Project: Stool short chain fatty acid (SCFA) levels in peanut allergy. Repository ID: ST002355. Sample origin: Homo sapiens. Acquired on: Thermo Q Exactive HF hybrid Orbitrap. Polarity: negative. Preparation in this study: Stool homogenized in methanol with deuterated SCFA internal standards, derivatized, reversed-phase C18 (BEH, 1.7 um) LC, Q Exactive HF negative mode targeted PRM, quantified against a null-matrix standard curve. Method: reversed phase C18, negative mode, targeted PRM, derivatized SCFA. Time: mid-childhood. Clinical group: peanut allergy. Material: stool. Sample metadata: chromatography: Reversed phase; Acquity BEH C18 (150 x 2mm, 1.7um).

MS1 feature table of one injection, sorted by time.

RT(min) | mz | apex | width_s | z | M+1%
7.87 | 330.900 | 1.6e4 | 67 | - | -
7.87 | 187.934 | 6.3e3 | 48 | - | -
7.87 | 240.903 | 5.4e3 | 9 | - | -
7.87 | 316.907 | 5.1e3 | 12 | - | -
7.87 | 296.108 | 5.8e3 | 2 | - | -
7.87 | 327.860 | 4.8e3 | 7 | - | -
7.88 | 343.090 | 1.5e4 | 3 | - | -
7.88 | 305.126 | 8.8e3 | 3 | - | -
7.88 | 199.899 | 8.5e3 | 6 | - | -
7.88 | 271.925 | 6.8e3 | 18 | - | -
7.88 | 250.103 | 6.4e3 | 2 | - | -
7.88 | 475.861 | 5.4e3 | 2 | - | -
7.88 | 316.071 | 5.0e3 | 3 | - | -
7.88 | 237.956 | 4.9e3 | 7 | - | -
7.88 | 199.097 | 4.9e3 | 4 | - | -
7.88 | 215.010 | 2.5e4 | 2 | - | -
7.88 | 489.872 | 5.5e3 | 49 | - | -
7.88 | 187.873 | 5.4e3 | 28 | - | -
7.88 | 363.889 | 5.2e3 | 3 | - | -
7.88 | 151.039 | 4.7e3 | 17 | - | -
7.89 | 294.986 | 9.7e3 | 7 | - | -
7.89 | 245.161 | 7.9e3 | 15 | - | -
7.89 | 187.888 | 5.3e3 | 14 | - | -
7.89 | 322.998 | 5.3e3 | 2 | - | -
7.89 | 276.923 | 5.0e3 | 5 | - | -
7.89 | 290.950 | 4.9e3 | 10 | - | -
7.90 | 174.997 | 2.4e4 | 7 | - | -
7.90 | 293.090 | 9.8e3 | 3 | - | -
7.90 | 259.920 | 4.8e3 | 2 | - | -
7.91 | 293.885 | 1.5e4 | 64 | - | -
7.91 | 488.829 | 1.2e4 | 49 | - | -
7.91 | 247.084 | 1.0e4 | 3 | - | -
7.91 | 363.876 | 4.9e3 | 17 | - | -
7.91 | 294.986 | 1.0e4 | 7 | - | -
7.91 | 382.912 | 5.0e3 | 7 | - | -
7.92 | 181.016 | 1.1e4 | 13 | - | -
7.92 | 182.900 | 1.1e4 | 28 | - | -
7.92 | 199.899 | 9.0e3 | 3 | - | -
7.92 | 352.873 | 7.7e3 | 6 | - | -
7.92 | 377.844 | 6.3e3 | 6 | - | -
7.92 | 366.888 | 4.9e3 | 4 | - | -
7.92 | 239.935 | 4.8e3 | 1 | - | -
7.92 | 321.067 | 2.5e4 | 3 | - | -
7.92 | 223.095 | 1.0e4 | 10 | - | -
7.92 | 207.985 | 5.8e3 | 13 | - | -
7.92 | 339.200 | 4.8e3 | 7 | - | -
7.93 | 311.169 | 8.4e3 | 20 | - | -
7.93 | 210.041 | 6.5e3 | 9 | - | -
7.93 | 288.915 | 5.6e3 | 10 | - | -
7.93 | 364.879 | 4.9e3 | 5 | - | -
7.93 | 322.060 | 4.9e3 | 2 | - | -
7.93 | 184.025 | 1.5e4 | 3 | - | -
7.93 | 365.890 | 8.3e3 | 2 | - | -
7.93 | 286.913 | 6.8e3 | 6 | - | -
7.93 | 435.895 | 5.0e3 | 5 | - | -
7.94 | 206.007 | 1.6e4 | 3 | - | -
7.94 | 332.089 | 1.5e4 | 3 | - | -
7.94 | 320.891 | 1.2e4 | 30 | - | -
7.94 | 235.863 | 1.1e4 | 7 | - | -
7.94 | 175.993 | 1.1e4 | 3 | - | -
7.94 | 180.930 | 9.3e3 | 5 | - | -
7.94 | 329.839 | 7.9e3 | 42 | - | -
7.94 | 201.015 | 6.9e3 | 3 | - | -
7.94 | 354.071 | 6.3e3 | 3 | - | -
7.94 | 308.891 | 5.7e3 | 3 | - | -
7.94 | 441.893 | 5.2e3 | 8 | - | -
7.94 | 338.010 | 4.9e3 | 3 | - | -
7.94 | 173.996 | 2.7e4 | 4 | - | -
7.94 | 361.873 | 2.0e4 | 66 | - | -
7.94 | 223.092 | 1.6e4 | 3 | - | -
7.94 | 266.948 | 1.5e4 | 3 | - | -
7.94 | 349.080 | 1.2e4 | 3 | - | -
7.94 | 314.874 | 1.1e4 | 8 | - | -
7.94 | 328.948 | 6.2e3 | 3 | - | -
7.94 | 244.888 | 4.7e3 | 4 | - | -
7.95 | 215.010 | 2.0e4 | 3 | - | -
7.95 | 174.997 | 1.9e4 | 1 | - | -
7.95 | 324.859 | 7.2e3 | 7 | - | -
7.95 | 252.013 | 5.9e3 | 3 | - | -
7.95 | 160.915 | 4.7e3 | 5 | - | -
7.95 | 239.093 | 5.2e3 | 3 | - | -
7.95 | 193.087 | 1.2e4 | 3 | - | -
7.95 | 168.030 | 1.1e4 | 28 | - | -
7.95 | 159.893 | 6.3e3 | 8 | - | -
7.95 | 177.952 | 5.3e3 | 8 | - | -
7.95 | 290.950 | 4.9e3 | 4 | - | -
7.96 | 220.073 | 2.0e4 | 3 | - | -
7.96 | 199.899 | 7.8e3 | 4 | - | -
7.96 | 174.926 | 6.9e3 | 49 | - | -
7.96 | 237.908 | 4.8e3 | 4 | - | -
7.97 | 345.865 | 4.7e3 | 14 | - | -
7.97 | 420.860 | 4.8e3 | 4 | - | -
7.98 | 326.188 | 6.9e3 | 19 | - | -
7.98 | 489.830 | 6.5e3 | 6 | - | -
7.98 | 300.920 | 4.8e3 | 5 | - | -
7.98 | 239.123 | 4.8e3 | 7 | - | -
7.98 | 171.019 | 5.0e3 | 6 | - | -
7.98 | 441.893 | 5.0e3 | 2 | - | -
7.99 | 235.860 | 9.7e3 | 4 | - | -
7.99 | 165.894 | 8.8e3 | 31 | - | -
7.99 | 339.912 | 7.1e3 | 2 | - | -
7.99 | 354.897 | 6.5e3 | 6 | - | -
7.99 | 163.897 | 2.5e4 | 36 | - | -
7.99 | 190.947 | 1.0e4 | 19 | - | -
7.99 | 434.874 | 5.1e3 | 3 | - | -
8.00 | 323.079 | 1.9e4 | 2 | - | -
8.00 | 160.935 | 7.7e3 | 15 | - | -
8.00 | 363.095 | 1.9e4 | 2 | - | -
8.00 | 248.068 | 1.1e4 | 2 | - | -
8.00 | 350.859 | 8.6e3 | 34 | - | -
8.00 | 376.152 | 7.6e3 | 2 | - | -
8.00 | 361.151 | 5.5e3 | 2 | - | -
8.00 | 209.080 | 4.7e3 | 2 | - | -
8.01 | 321.904 | 1.0e4 | 11 | - | -
8.01 | 308.907 | 6.4e3 | 8 | - | -
8.01 | 363.876 | 5.8e3 | 3 | - | -
8.01 | 415.867 | 5.7e3 | 11 | - | -
8.01 | 189.053 | 5.6e3 | 13 | - | -
8.01 | 199.097 | 5.4e3 | 2 | - | -
8.01 | 317.893 | 5.1e3 | 4 | - | -
8.01 | 336.076 | 1.7e4 | 3 | - | -
8.01 | 185.081 | 1.5e4 | 8 | - | -
8.01 | 250.888 | 9.3e3 | 38 | - | -
8.01 | 159.102 | 8.3e3 | 4 | - | -
8.01 | 284.932 | 5.4e3 | 4 | - | -
8.01 | 249.031 | 5.4e3 | 19 | - | -
8.02 | 346.105 | 2.3e4 | 3 | - | -
8.02 | 368.087 | 1.7e4 | 3 | - | -
8.02 | 261.851 | 1.5e4 | 40 | - | -
8.02 | 325.863 | 9.8e3 | 12 | - | -
8.02 | 242.875 | 6.8e3 | 5 | - | -
8.02 | 338.073 | 1.3e4 | 1 | - | -
8.05 | 436.022 | 3.2e4 | 4 | - | -
8.05 | 282.937 | 2.5e4 | 11 | - | -
8.05 | 323.084 | 2.2e4 | 3 | - | -
8.05 | 181.931 | 1.7e4 | 68 | - | -
8.06 | 209.112 | 2.7e4 | 4 | - | -
8.06 | 174.996 | 2.6e4 | 17 | - | -
8.06 | 152.046 | 1.9e4 | 4 | - | -
8.06 | 159.979 | 1.9e4 | 6 | - | -
8.07 | 361.083 | 3.1e4 | 4 | - | -
8.07 | 345.902 | 3.1e4 | 6 | - | -
8.07 | 359.872 | 2.8e4 | 75 | - | -
8.07 | 371.039 | 2.7e4 | 4 | - | -
8.08 | 304.144 | 2.4e4 | 4 | - | -
8.09 | 375.879 | 2.4e4 | 2 | - | -
8.09 | 484.181 | 2.1e4 | 2 | - | -
8.09 | 427.859 | 2.0e4 | 6 | - | -
8.09 | 436.878 | 2.0e4 | 5 | - | -
8.09 | 196.941 | 1.9e4 | 2 | - | -
8.09 | 322.887 | 1.9e4 | 5 | - | -
8.09 | 180.929 | 1.4e4 | 4 | - | -
8.09 | 174.914 | 2.7e4 | 14 | - | -
8.09 | 317.004 | 2.0e4 | 1 | - | -
8.10 | 395.909 | 2.2e4 | 4 | - | -
8.10 | 253.955 | 2.1e4 | 5 | - | -
8.10 | 330.900 | 1.9e4 | 4 | - | -
8.10 | 282.950 | 1.1e4 | 3 | - | -
8.10 | 224.999 | 1.8e4 | 2 | - | -
8.10 | 233.947 | 1.8e4 | 3 | - | -
8.10 | 244.985 | 1.5e4 | 3 | - | -
8.10 | 369.862 | 1.3e4 | 3 | - | -
8.10 | 174.887 | 1.1e4 | 3 | - | -
8.11 | 248.068 | 1.9e4 | 2 | - | -
8.11 | 200.933 | 1.1e4 | 2 | - | -
8.11 | 230.887 | 1.1e4 | 1 | - | -
8.11 | 152.925 | 8.3e3 | 2 | - | -
8.11 | 265.851 | 7.7e3 | 1 | - | -
8.11 | 210.983 | 1.5e4 | 3 | - | -
8.11 | 413.890 | 1.3e4 | 3 | - | -
8.11 | 318.979 | 1.0e4 | 2 | - | -
8.11 | 314.924 | 9.5e3 | 2 | - | -
8.11 | 205.839 | 7.9e3 | 2 | - | -
8.11 | 458.862 | 7.6e3 | 2 | - | -
8.12 | 280.094 | 3.2e4 | 3 | - | -
8.12 | 217.866 | 1.4e4 | 3 | - | -
8.12 | 307.891 | 1.4e4 | 3 | - | -
8.12 | 398.887 | 1.4e4 | 2 | - | -
8.12 | 399.921 | 1.3e4 | 3 | - | -
8.12 | 190.947 | 1.1e4 | 2 | - | -
8.12 | 174.926 | 1.0e4 | 2 | - | -
8.12 | 191.931 | 8.3e3 | 2 | - | -
8.12 | 160.935 | 8.1e3 | 2 | - | -
8.12 | 354.958 | 7.7e3 | 2 | - | -
8.12 | 208.932 | 2.8e4 | 37 | - | -
8.12 | 163.897 | 2.1e4 | 2 | - | -
8.12 | 215.868 | 2.0e4 | 3 | - | -
8.12 | 247.924 | 1.4e4 | 3 | - | -
8.12 | 252.997 | 1.3e4 | 2 | - | -
8.12 | 337.889 | 1.2e4 | 3 | - | -
8.12 | 309.857 | 1.1e4 | 1 | - | -
8.12 | 307.857 | 1.1e4 | 3 | - | -
8.12 | 356.831 | 7.6e3 | 2 | - | -
8.12 | 174.001 | 6.6e3 | 2 | - | -
8.12 | 209.919 | 6.1e3 | 1 | - | -
8.12 | 172.929 | 6.0e3 | 2 | - | -
8.13 | 265.109 | 2.3e4 | 3 | - | -
8.13 | 302.900 | 2.3e4 | 4 | - | -
8.13 | 219.950 | 1.4e4 | 3 | - | -
8.13 | 317.056 | 1.4e4 | 3 | - | -
8.13 | 292.128 | 1.1e4 | 2 | - | -
8.13 | 241.883 | 1.1e4 | 2 | - | -
8.13 | 277.877 | 9.3e3 | 2 | - | -
8.13 | 182.946 | 5.8e3 | 1 | - | -
8.13 | 169.050 | 5.2e3 | 2 | - | -
8.13 | 275.880 | 2.6e4 | 4 | - | -
8.13 | 234.912 | 2.5e4 | 4 | - | -
8.13 | 228.125 | 2.0e4 | 2 | - | -
8.13 | 225.000 | 1.7e4 | 2 | - | -
8.13 | 327.974 | 1.6e4 | 3 | - | -
8.13 | 286.909 | 1.4e4 | 3 | - | -
8.13 | 265.890 | 1.3e4 | 2 | - | -
8.13 | 403.879 | 1.0e4 | 3 | - | -
8.13 | 185.916 | 9.9e3 | 2 | - | -
8.13 | 305.918 | 9.6e3 | 2 | - | -
8.13 | 325.863 | 8.1e3 | 2 | - | -
8.13 | 273.919 | 7.7e3 | 2 | - | -
8.13 | 417.926 | 7.2e3 | 2 | - | -
8.14 | 291.884 | 2.3e4 | 3 | - | -
8.14 | 420.908 | 1.5e4 | 4 | - | -
8.14 | 283.914 | 1.5e4 | 4 | - | -
8.14 | 329.839 | 5.9e3 | 1 | - | -
8.14 | 154.990 | 1.2e4 | 4 | - | -
8.14 | 186.934 | 8.3e3 | 2 | - | -
8.15 | 390.875 | 1.6e4 | 2 | - | -
8.15 | 388.875 | 1.2e4 | 2 | - | -
8.15 | 194.988 | 9.8e3 | 3 | - | -
8.15 | 155.031 | 8.2e3 | 2 | - | -
8.15 | 427.989 | 1.7e4 | 2 | - | -
8.15 | 370.887 | 1.5e4 | 4 | - | -
8.15 | 343.868 | 1.4e4 | 3 | - | -
8.15 | 297.901 | 2.3e4 | 5 | - | -
8.15 | 163.941 | 1.5e4 | 3 | - | -
8.16 | 224.213 | 3.0e4 | 5 | - | -
8.16 | 371.038 | 3.0e4 | 4 | - | -
8.16 | 323.084 | 2.9e4 | 3 | - | -
8.16 | 289.100 | 2.9e4 | 2 | - | -
8.16 | 351.970 | 1.9e4 | 3 | - | -
8.16 | 182.977 | 2.5e4 | 39 | - | -
8.16 | 323.001 | 2.3e4 | 3 | - | -
8.16 | 379.922 | 1.8e4 | 3 | - | -
8.17 | 277.185 | 2.8e4 | 56 | - | -
8.17 | 246.937 | 2.8e4 | 46 | - | -
8.17 | 209.112 | 2.3e4 | 3 | - | -
8.17 | 254.917 | 2.0e4 | 5 | - | -
8.17 | 178.815 | 1.9e4 | 3 | - | -
8.17 | 361.083 | 3.1e4 | 4 | - | -
8.17 | 309.140 | 2.6e4 | 7 | - | -
8.17 | 154.995 | 2.4e4 | 5 | - | -
8.17 | 401.926 | 2.1e4 | 4 | - | -
8.17 | 304.143 | 2.1e4 | 5 | - | -
8.18 | 355.066 | 2.4e4 | 3 | - | -
8.18 | 420.013 | 2.4e4 | 4 | - | -
8.19 | 490.200 | 2.7e4 | 3 | - | -
8.19 | 361.999 | 2.5e4 | 5 | - | -
8.19 | 329.155 | 2.2e4 | 3 | - | -
8.19 | 260.078 | 2.0e4 | 2 | - | -
8.19 | 317.952 | 3.0e4 | 5 | - | -
8.20 | 240.929 | 3.2e4 | 68 | - | -
8.20 | 194.057 | 2.2e4 | 14 | - | -
8.21 | 312.121 | 2.4e4 | 3 | - | -
8.21 | 345.902 | 2.3e4 | 2 | - | -
8.21 | 324.014 | 2.3e4 | 4 | - | -
8.21 | 302.015 | 1.9e4 | 2 | - | -
8.21 | 436.878 | 1.7e4 | 61 | - | -
8.22 | 297.901 | 2.3e4 | 61 | - | -
8.23 | 443.866 | 2.7e4 | 66 | - | -
8.23 | 186.929 | 2.3e4 | 60 | - | -
8.23 | 208.073 | 9.5e3 | 34 | - | -
8.23 | 494.121 | 1.7e4 | 2 | - | -
8.23 | 180.929 | 1.3e4 | 1 | - | -
8.23 | 231.331 | 1.2e4 | 1 | - | -
8.24 | 320.977 | 3.0e4 | 4 | - | -
8.24 | 375.879 | 2.4e4 | 61 | - | -
8.24 | 180.923 | 2.2e4 | 19 | - | -
8.24 | 176.817 | 2.1e4 | 2 | - | -
8.24 | 150.982 | 1.2e4 | 7 | - | -
8.24 | 322.975 | 1.2e4 | 2 | - | -
8.24 | 210.983 | 1.1e4 | 4 | - | -
8.24 | 357.085 | 8.7e3 | 2 | - | -
8.24 | 194.988 | 8.4e3 | 2 | - | -
8.24 | 239.015 | 8.3e3 | 5 | - | -
8.24 | 362.942 | 8.1e3 | 7 | - | -
8.24 | 209.919 | 7.8e3 | 7 | - | -
8.24 | 193.926 | 7.3e3 | 58 | - | -
8.24 | 256.955 | 2.0e4 | 60 | - | -
8.24 | 178.815 | 1.7e4 | 7 | - | -
8.24 | 187.941 | 1.4e4 | 59 | - | -
8.24 | 250.888 | 1.1e4 | 8 | - | -
8.25 | 282.937 | 1.8e4 | 60 | - | -
8.25 | 240.911 | 1.5e4 | 52 | - | -
8.25 | 327.974 | 1.4e4 | 60 | - | -
8.25 | 294.985 | 1.3e4 | 2 | - | -
8.25 | 197.940 | 1.2e4 | 34 | - | -
8.25 | 316.888 | 9.1e3 | 11 | - | -
8.25 | 192.971 | 5.8e3 | 44 | - | -
8.25 | 295.729 | 5.1e3 | 1 | - | -
8.25 | 382.912 | 5.0e3 | 8 | - | -
8.25 | 199.899 | 1.1e4 | 2 | - | -
8.25 | 232.945 | 1.0e4 | 8 | - | -
8.25 | 350.924 | 9.5e3 | 14 | - | -
8.25 | 366.931 | 9.0e3 | 28 | - | -
8.25 | 177.952 | 5.3e3 | 9 | - | -
8.26 | 266.924 | 1.6e4 | 58 | - | -
8.26 | 277.877 | 1.3e4 | 60 | - | -
8.26 | 235.990 | 1.3e4 | 32 | - | -
8.26 | 252.997 | 1.2e4 | 58 | - | -
8.26 | 228.963 | 8.9e3 | 2 | - | -
8.26 | 417.926 | 8.7e3 | 4 | - | -
8.26 | 210.041 | 6.3e3 | 13 | - | -
8.26 | 324.943 | 5.8e3 | 2 | - | -
8.26 | 267.887 | 5.8e3 | 7 | - | -
8.26 | 317.893 | 5.4e3 | 57 | - | -
8.26 | 249.030 | 4.9e3 | 30 | - | -
8.26 | 215.010 | 1.6e4 | 3 | - | -
8.26 | 200.933 | 1.0e4 | 4 | - | -
8.26 | 244.986 | 1.5e4 | 59 | - | -
8.26 | 228.994 | 8.3e3 | 8 | - | -
8.26 | 489.872 | 6.7e3 | 45 | - | -
8.26 | 216.967 | 5.3e3 | 9 | - | -
8.26 | 276.923 | 5.1e3 | 5 | - | -
8.27 | 337.890 | 1.2e4 | 49 | - | -
8.27 | 255.070 | 6.3e3 | 7 | - | -
8.27 | 261.920 | 6.2e3 | 3 | - | -
8.27 | 456.862 | 5.9e3 | 12 | - | -
8.27 | 248.887 | 8.6e3 | 18 | - | -
8.27 | 165.019 | 7.3e3 | 58 | - | -
8.27 | 334.881 | 6.0e3 | 4 | - | -
8.27 | 328.895 | 5.4e3 | 4 | - | -
8.27 | 300.920 | 4.7e3 | 10 | - | -
8.28 | 164.046 | 8.4e3 | 6 | - | -
8.28 | 174.916 | 1.3e4 | 4 | - | -
8.28 | 334.912 | 1.1e4 | 20 | - | -
8.28 | 235.864 | 7.2e3 | 3 | - | -
8.28 | 185.006 | 5.6e3 | 15 | - | -
8.28 | 240.903 | 4.8e3 | 2 | - | -
8.29 | 375.844 | 6.7e3 | 17 | - | -
8.29 | 290.874 | 6.0e3 | 34 | - | -
8.29 | 323.939 | 4.9e3 | 9 | - | -
8.29 | 325.902 | 1.4e4 | 58 | - | -
8.29 | 294.985 | 8.8e3 | 5 | - | -
8.29 | 199.899 | 8.2e3 | 4 | - | -
8.29 | 190.888 | 7.2e3 | 35 | - | -
8.30 | 228.160 | 2.5e4 | 4 | - | -
8.30 | 199.002 | 5.9e3 | 13 | - | -
8.30 | 355.856 | 5.4e3 | 28 | - | -
8.30 | 271.921 | 2.4e4 | 67 | - | -
8.30 | 393.083 | 1.7e4 | 3 | 1 | 27
8.30 | 415.867 | 5.7e3 | 4 | - | -
8.30 | 220.913 | 4.7e3 | 3 | - | -
8.30 | 296.148 | 4.6e3 | 3 | - | -
8.30 | 367.907 | 1.0e4 | 37 | - | -
8.30 | 299.027 | 9.9e3 | 2 | - | -
8.30 | 252.883 | 4.7e3 | 2 | - | -
8.30 | 492.807 | 4.7e3 | 4 | - | -
8.31 | 215.010 | 1.8e4 | 2 | - | -
8.31 | 248.068 | 1.5e4 | 4 | - | -
8.31 | 162.019 | 1.1e4 | 4 | - | -
8.31 | 171.019 | 4.9e3 | 8 | - | -
8.32 | 343.090 | 5.4e3 | 3 | - | -
8.32 | 187.873 | 4.9e3 | 9 | - | -
8.32 | 339.909 | 6.0e3 | 11 | - | -
8.32 | 420.860 | 5.5e3 | 4 | - | -
8.32 | 212.911 | 4.8e3 | 6 | - | -
8.33 | 330.900 | 1.8e4 | 60 | - | -
8.33 | 182.988 | 1.1e4 | 18 | - | -
8.33 | 312.936 | 9.0e3 | 39 | - | -
8.33 | 154.918 | 8.3e3 | 15 | - | -
8.33 | 159.893 | 4.7e3 | 6 | - | -
8.33 | 209.834 | 4.6e3 | 6 | - | -
8.33 | 279.955 | 1.1e4 | 59 | - | -
8.33 | 228.960 | 7.9e3 | 16 | - | -
8.33 | 199.899 | 7.0e3 | 3 | - | -
8.33 | 294.110 | 4.9e3 | 3 | - | -
8.34 | 174.916 | 1.6e4 | 2 | - | -
8.34 | 405.877 | 8.3e3 | 41 | - | -
8.34 | 207.976 | 5.5e3 | 5 | - | -
8.34 | 415.867 | 5.9e3 | 9 | - | -
8.34 | 463.123 | 4.9e3 | 2 | - | -
8.34 | 187.888 | 4.8e3 | 6 | - | -
8.35 | 363.870 | 7.6e3 | 19 | - | -
8.35 | 272.955 | 6.7e3 | 12 | - | -
8.35 | 171.102 | 7.8e3 | 29 | - | -
8.35 | 315.074 | 5.5e3 | 2 | - | -
8.36 | 386.863 | 5.3e3 | 7 | - | -
8.36 | 458.205 | 6.0e3 | 1 | - | -
8.36 | 320.871 | 4.9e3 | 2 | - | -
8.36 | 430.862 | 7.7e3 | 58 | - | -
8.36 | 237.908 | 5.8e3 | 11 | - | -
8.36 | 380.923 | 4.9e3 | 5 | - | -
8.37 | 302.900 | 2.2e4 | 60 | - | -
8.37 | 342.948 | 7.9e3 | 15 | - | -
8.37 | 444.892 | 6.1e3 | 3 | - | -
8.37 | 324.943 | 4.9e3 | 19 | - | -
8.37 | 288.915 | 4.9e3 | 6 | - | -
8.37 | 180.812 | 4.7e3 | 3 | - | -
8.37 | 252.917 | 2.8e4 | 63 | - | -
8.37 | 247.924 | 2.0e4 | 60 | - | -
8.37 | 241.883 | 1.6e4 | 55 | - | -
8.37 | 307.856 | 1.2e4 | 54 | - | -
